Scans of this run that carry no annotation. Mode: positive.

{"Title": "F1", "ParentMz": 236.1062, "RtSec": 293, "ions": {"231.0612": 5,"227.0651": 23,"209.0433": 4,"207.0589": 5,"189.0481": 14,"183.0405": 5,"171.0384": 11,"163.0807": 32,"153.0280": 5,"149.0195": 5,"105.0360": 100,"95.0506": 11}}

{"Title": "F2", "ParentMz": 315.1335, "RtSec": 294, "ions": {"253.0937": 6,"209.0665": 21,"153.0752": 7,"150.0664": 9,"149.0643": 100,"105.0365": 36}}

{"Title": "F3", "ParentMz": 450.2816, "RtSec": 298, "ions": {"448.2545": 21,"447.2498": 51,"431.2642": 15,"415.2527": 33,"397.2304": 32,"393.1740": 20,"351.2276": 16,"336.2704": 16,"313.1068": 16,"276.2092": 18,"261.1212": 15,"249.1186": 18,"245.1459": 75,"233.0847": 24,"227.1348": 100,"209.1255": 21,"189.1175": 48,"171.1077": 22,"153.0937": 22,"149.1009": 32,"149.0660": 17,"137.0989": 19,"125.0973": 54}}

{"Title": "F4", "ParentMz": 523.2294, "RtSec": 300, "ions": {"523.2300": 100,"521.3310": 16,"521.2905": 10,"520.3176": 10,"465.2098": 7,"464.2117": 26,"463.2075": 100,"404.1835": 12,"403.1836": 39,"344.1719": 5,"343.1602": 17,"331.0736": 6,"313.1043": 9,"295.0915": 5,"284.1421": 4,"283.1386": 15,"261.1205": 8,"223.1167": 10,"215.0312": 9,"202.1334": 9,"201.1353": 26,"197.0172": 5,"183.1220": 6,"159.1220": 7,"157.1066": 5,"155.0885": 5,"144.0915": 4,"143.0901": 17,"131.0899": 8,"118.0804": 5,"117.0729": 22}}

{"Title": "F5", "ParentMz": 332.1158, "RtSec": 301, "ions": {"150.0676": 13,"149.0641": 100,"139.1173": 6,"107.0878": 4,"105.0364": 20}}

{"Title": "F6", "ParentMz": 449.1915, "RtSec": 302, "ions": {"449.1913": 100,"447.2841": 2,"447.2456": 3,"334.1068": 4,"333.1046": 25,"327.1505": 1,"259.1635": 2,"245.1461": 2,"241.1539": 2,"233.0849": 4,"227.1342": 3,"215.0251": 1,"203.1349": 3,"197.0169": 2,"189.1176": 2,"149.0641": 2,"139.1133": 2,"125.0989": 3,"121.1014": 2,"105.0391": 1,"97.1031": 1}}

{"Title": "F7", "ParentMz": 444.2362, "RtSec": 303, "ions": {"441.2628": 5,"427.2472": 7,"333.1083": 20,"285.0717": 7,"259.1642": 8,"253.1512": 8,"245.1482": 10,"241.1541": 6,"234.0901": 9,"233.0867": 58,"227.1334": 18,"213.1203": 14,"209.1232": 6,"193.0927": 9,"189.1174": 11,"163.0785": 15,"159.0714": 7,"150.0635": 9,"149.0626": 100,"145.0519": 15,"143.0905": 7,"139.1158": 6,"135.1195": 7,"133.1075": 6,"125.0990": 12,"123.0832": 6,"105.0357": 12,"95.0884": 7}}

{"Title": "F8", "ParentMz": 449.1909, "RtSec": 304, "ions": {"449.1909": 100,"447.2430": 6,"429.2625": 1,"411.2433": 1,"334.1052": 3,"333.2086": 1,"333.1041": 17,"271.2101": 2,"267.0651": 1,"261.1213": 2,"259.1636": 2,"245.1443": 2,"233.0792": 2,"229.0774": 4,"227.1377": 2,"215.0322": 1,"209.1232": 2,"193.1265": 1,"189.1171": 1,"155.0734": 1,"149.0617": 3,"139.1165": 2,"133.1028": 1,"107.0904": 1,"105.0365": 1}}

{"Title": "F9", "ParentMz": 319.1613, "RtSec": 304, "ions": {"319.1600": 100,"215.0287": 8,"198.1279": 4,"197.1204": 18,"157.0867": 4,"150.0686": 7,"149.0661": 6,"143.0899": 4,"91.0547": 4,"83.0884": 3}}

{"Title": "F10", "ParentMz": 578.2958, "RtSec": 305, "ions": {"575.3264": 9,"523.2296": 22,"463.2053": 20,"403.1853": 12,"366.1485": 6,"365.1491": 14,"343.1645": 6,"338.1192": 23,"337.1146": 100,"321.1819": 6,"283.1418": 5,"267.1646": 4,"262.1215": 10,"261.1551": 14,"261.1183": 52,"219.1385": 5,"202.1387": 7,"201.1335": 36,"183.1202": 10,"157.1053": 7,"143.0893": 23,"95.0500": 5}}

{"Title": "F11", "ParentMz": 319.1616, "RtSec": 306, "ions": {"319.1616": 100,"215.0266": 7,"197.1171": 13,"197.0211": 6,"143.0882": 5}}

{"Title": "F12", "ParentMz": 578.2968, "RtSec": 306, "ions": {"575.3345": 11,"523.2289": 29,"463.2810": 5,"463.2119": 16,"403.1776": 8,"387.2232": 5,"367.2133": 5,"366.1552": 11,"365.1451": 22,"343.1586": 6,"339.1193": 5,"338.1156": 26,"337.2085": 4,"337.1137": 100,"321.1794": 8,"263.1210": 4,"262.1620": 5,"262.1216": 15,"261.1539": 11,"261.1183": 59,"219.1481": 7,"202.1366": 7,"201.1332": 37,"189.1140": 5,"183.1198": 6,"181.0912": 4,"161.1031": 4,"159.1214": 12,"157.1020": 6,"147.0851": 7,"143.0891": 29,"135.0845": 5,"123.0829": 4,"95.0517": 5}}

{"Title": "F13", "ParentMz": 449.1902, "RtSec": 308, "ions": {"449.1917": 81,"447.2867": 5,"447.2458": 6,"333.1000": 8,"327.1496": 13,"241.1509": 6,"229.0749": 9,"227.1354": 7,"203.1329": 4,"150.0675": 11,"149.0631": 100,"149.0265": 29,"105.0363": 16}}

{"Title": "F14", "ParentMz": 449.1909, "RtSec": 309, "ions": {"449.1902": 100,"447.2809": 5,"447.2454": 6,"447.2145": 4,"393.0969": 6,"337.0312": 8,"333.1043": 11,"328.1529": 5,"327.1522": 11,"261.1166": 3,"245.1479": 5,"241.1502": 5,"229.0771": 16,"189.1151": 3,"150.0691": 6,"149.0643": 69,"149.0275": 12,"139.1162": 4,"105.0354": 13}}

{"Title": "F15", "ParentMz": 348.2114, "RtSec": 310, "ions": {"197.0134": 9,"165.0590": 100,"150.0665": 8,"149.0648": 71,"122.0345": 9,"121.0319": 80,"114.0676": 9,"113.0631": 86,"105.0365": 24,"95.0872": 6}}

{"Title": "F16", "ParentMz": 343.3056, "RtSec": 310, "ions": {"241.2421": 21,"240.2394": 100,"183.1801": 5,"163.0801": 17,"149.0661": 4,"109.1034": 4,"105.0348": 19}}

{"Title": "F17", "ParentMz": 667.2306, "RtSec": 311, "ions": {"665.4216": 6,"665.3245": 5,"609.2673": 5,"354.1137": 19,"353.2437": 5,"353.1102": 100,"351.2174": 5,"339.1212": 5,"338.1198": 7,"337.2085": 4,"337.1140": 42,"335.2277": 4,"335.1824": 5,"227.1426": 6}}

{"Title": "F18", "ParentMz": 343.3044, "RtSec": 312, "ions": {"245.0752": 5,"241.2434": 13,"240.2394": 100,"215.0276": 5,"209.0592": 5,"163.1152": 5,"163.0802": 43,"161.1016": 4,"149.0652": 15,"141.0943": 6,"139.1136": 5,"137.0996": 4,"135.0849": 4,"135.0481": 4,"105.0366": 52,"95.0871": 10,"95.0490": 4}}

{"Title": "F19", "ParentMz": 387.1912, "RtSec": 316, "ions": {"149.0616": 9,"139.1139": 7,"135.0482": 6,"131.0870": 5,"121.0670": 25,"107.0891": 6,"106.0784": 9,"105.0725": 100,"105.0374": 10,"95.0872": 6,"91.0556": 8}}

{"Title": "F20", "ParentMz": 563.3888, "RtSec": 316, "ions": {"563.3892": 100,"561.3525": 6,"560.3310": 1,"547.2943": 1,"415.2569": 1,"387.2149": 1,"385.3258": 1,"383.2180": 1,"373.2007": 1,"371.1842": 1,"369.2036": 1,"354.1160": 2,"353.1087": 8,"351.1913": 2,"345.2113": 1,"343.1872": 1,"341.1026": 1,"337.1069": 1,"335.1918": 1,"323.1940": 1,"323.0940": 1,"321.1787": 1,"261.1169": 3,"251.1331": 1,"233.0846": 2,"228.1376": 1,"227.1365": 2,"213.1175": 1,"199.1046": 1,"189.1159": 1,"163.0785": 1,"157.0937": 1,"145.1021": 1,"125.0989": 1}}

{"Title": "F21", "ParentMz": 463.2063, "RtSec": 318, "ions": {"463.2055": 100,"461.3045": 4,"461.2610": 4,"461.2179": 3,"348.1248": 2,"347.1214": 12,"290.2216": 2,"261.1152": 2,"255.1685": 2,"253.1428": 1,"233.0892": 4,"203.0272": 1,"161.0142": 2,"149.0990": 2,"149.0648": 2,"125.1008": 1}}

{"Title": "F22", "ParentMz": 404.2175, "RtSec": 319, "ions": {"149.0619": 4,"147.0707": 8,"129.0576": 21,"122.0718": 8,"121.0678": 93,"121.0358": 4,"119.0517": 5,"111.0463": 6,"106.0746": 7,"105.0724": 100,"95.0508": 5,"93.0721": 18,"91.0563": 5,"85.0306": 4}}

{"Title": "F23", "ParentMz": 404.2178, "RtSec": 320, "ions": {"185.0064": 4,"149.0646": 6,"147.0690": 6,"131.0846": 5,"131.0534": 4,"129.0573": 16,"122.0707": 12,"121.0677": 92,"111.0474": 9,"106.0764": 5,"105.0722": 100,"93.0715": 18}}

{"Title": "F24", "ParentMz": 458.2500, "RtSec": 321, "ions": {"455.2428": 5,"389.2300": 7,"375.2341": 5,"365.1661": 5,"347.1201": 16,"325.1719": 5,"271.1637": 5,"261.1214": 6,"253.1490": 7,"245.1391": 5,"233.0865": 14,"193.0857": 5,"173.0838": 7,"169.1036": 5,"163.0785": 6,"151.1134": 5,"150.0656": 17,"149.0627": 100,"141.0905": 5,"133.1052": 5,"125.0979": 6,"107.0885": 7,"105.0364": 11}}

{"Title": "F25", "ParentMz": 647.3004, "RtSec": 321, "ions": {"410.1754": 30,"409.1733": 100,"337.1126": 20,"261.1150": 9,"227.1482": 10,"169.1053": 5}}

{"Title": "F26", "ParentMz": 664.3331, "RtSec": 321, "ions": {"662.3660": 10,"661.3976": 21,"609.2657": 79,"549.2444": 64,"489.2174": 24,"475.2662": 18,"467.2404": 14,"457.2513": 15,"429.2657": 11,"429.1960": 20,"409.1691": 28,"407.2146": 21,"371.2231": 14,"369.1757": 13,"353.1086": 42,"349.2117": 10,"347.1957": 18,"338.1188": 10,"337.2411": 11,"337.1120": 36,"335.2303": 13,"287.1707": 57,"245.1558": 20,"228.1525": 12,"227.1469": 100,"209.1391": 18,"189.1181": 24,"185.1367": 21,"183.1184": 11,"171.1080": 9,"170.1103": 9,"169.1054": 36,"147.0842": 15,"143.0885": 23,"131.0874": 11,"125.0996": 10}}

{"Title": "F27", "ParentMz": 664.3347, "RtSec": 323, "ions": {"661.3994": 19,"609.2665": 95,"549.2476": 55,"489.2182": 30,"475.2636": 15,"467.2404": 9,"429.2008": 16,"419.2494": 9,"415.2434": 12,"407.2133": 28,"397.2300": 8,"389.2260": 11,"372.2286": 9,"369.1763": 21,"353.2355": 8,"353.2021": 11,"353.1043": 9,"351.2269": 11,"349.2080": 19,"347.1959": 18,"337.1133": 29,"288.1773": 16,"287.1699": 52,"279.2363": 13,"269.1441": 11,"245.1462": 21,"228.1503": 20,"227.1464": 100,"209.1392": 23,"189.1154": 11,"185.1397": 25,"169.1034": 41,"167.0930": 8,"143.0744": 8,"131.0866": 8,"95.0503": 12}}

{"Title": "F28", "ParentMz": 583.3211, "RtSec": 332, "ions": {"583.3227": 100,"581.3320": 17,"580.3622": 9,"463.1974": 4,"423.2098": 6,"409.2260": 6,"397.2285": 4,"395.2166": 12,"349.2039": 5,"347.1927": 9,"343.1723": 6,"338.1164": 14,"337.2400": 9,"337.1789": 5,"337.1125": 57,"335.2266": 13,"307.1091": 7,"269.1441": 8,"267.1611": 4,"261.1171": 4,"245.1440": 4,"227.1292": 6,"189.1211": 4,"177.1172": 4,"149.0639": 5,"133.0882": 11,"125.0957": 5,"97.1043": 4}}

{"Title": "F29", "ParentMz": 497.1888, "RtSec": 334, "ions": {"497.1887": 100,"495.3074": 7,"495.2585": 7,"495.2054": 6,"381.1062": 4,"295.0916": 3,"277.0724": 9,"262.1224": 6,"261.1156": 63,"233.1574": 3,"233.0859": 6,"215.0260": 3,"195.1051": 3,"189.1247": 3,"149.0602": 3,"137.0994": 3,"133.0914": 3,"129.0564": 3}}

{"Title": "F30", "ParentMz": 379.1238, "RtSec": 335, "ions": {"379.1237": 100,"377.2419": 8,"377.2032": 8,"215.1281": 8,"195.1090": 5,"149.0621": 11,"105.0377": 9}}

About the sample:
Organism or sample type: Homo sapiens
Instrument: maXis
Preparation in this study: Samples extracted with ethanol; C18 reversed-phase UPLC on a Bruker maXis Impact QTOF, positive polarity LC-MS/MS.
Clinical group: healthy late preterm infant
Method: C18 RP-UPLC maXis Impact positive mode
Material: skin swab
